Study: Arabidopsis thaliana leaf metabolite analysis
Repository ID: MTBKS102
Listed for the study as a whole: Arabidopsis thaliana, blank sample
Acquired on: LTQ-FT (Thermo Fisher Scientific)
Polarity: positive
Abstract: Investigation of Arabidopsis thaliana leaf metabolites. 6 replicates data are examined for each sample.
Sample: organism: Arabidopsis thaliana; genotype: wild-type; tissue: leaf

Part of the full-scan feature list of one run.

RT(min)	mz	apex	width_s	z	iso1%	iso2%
53.25	309.998	1.3e5	6	-	-	-
53.33	917.523	6.0e4	12	1	50	-
53.42	235.181	2.0e5	15	-	-	-
53.45	309.998	1.2e5	12	-	-	-
53.50	309.999	8.2e4	6	-	-	-
53.53	235.181	1.9e5	6	-	-	-
53.54	235.181	2.1e5	4	-	-	-
53.60	857.502	1.2e5	14	1	50	16
53.60	308.001	1.0e5	4	-	-	-
53.62	235.181	2.1e5	9	1	17	-
53.73	309.999	9.1e4	4	-	-	-
53.83	235.181	2.2e5	10	1	17	-
53.91	235.181	2.0e5	27	-	-	-
53.94	309.998	1.1e5	5	-	-	-
53.98	235.181	1.7e5	5	1	18	-
54.01	309.998	1.1e5	5	-	-	-
54.04	309.998	8.8e4	6	-	-	-
54.06	308.001	9.3e4	6	-	-	-
54.08	810.916	6.2e4	27	-	-	-
54.24	309.999	8.9e4	6	-	-	-
54.38	235.181	2.0e5	9	-	-	-
54.38	309.998	1.3e5	16	-	-	-
54.38	308.001	1.3e5	5	-	-	-
54.38	376.038	8.8e4	29	-	-	-
54.38	507.366	5.8e4	36	-	-	-
54.41	308.002	7.8e4	5	-	-	-
54.56	235.181	2.0e5	24	1	18	-
54.56	635.392	1.0e5	11	1	43	-
54.56	309.998	9.9e4	5	-	-	-
54.61	309.999	5.5e4	6	-	-	-
54.76	1126.688	7.5e4	23	-	-	-
54.91	235.181	1.8e5	7	-	-	-
54.91	1123.624	7.9e4	18	-	-	-
54.96	308.001	7.5e4	8	-	-	-
55.53	829.393	6.4e4	5	2	71	-
55.55	553.263	4.7e4	5	-	-	-
55.58	1139.652	2.2e5	8	1	72	23
55.58	1123.678	6.7e4	10	1	65	30
55.60	811.418	9.2e4	31	-	-	-
55.62	1101.696	1.5e5	10	1	67	23
55.69	609.281	4.5e5	24	1	35	6
55.69	308.001	8.5e4	18	1	14	99
55.89	309.999	5.2e4	6	-	-	-
55.97	308.001	6.8e4	12	-	-	-
56.11	309.998	7.2e4	13	-	-	-
56.16	308.001	5.6e4	7	-	-	-
56.25	308.002	7.7e4	5	1	12	-
56.43	610.284	2.0e5	51	1	17	-
56.43	309.998	7.4e4	17	-	-	-
56.44	308.001	6.4e4	6	-	-	-
56.59	308.001	7.6e4	11	1	14	94
56.68	810.415	2.8e5	56	-	-	-
56.81	810.917	2.5e5	54	-	-	-
56.81	309.998	8.3e4	14	-	-	-
56.90	811.418	1.0e5	54	-	-	-
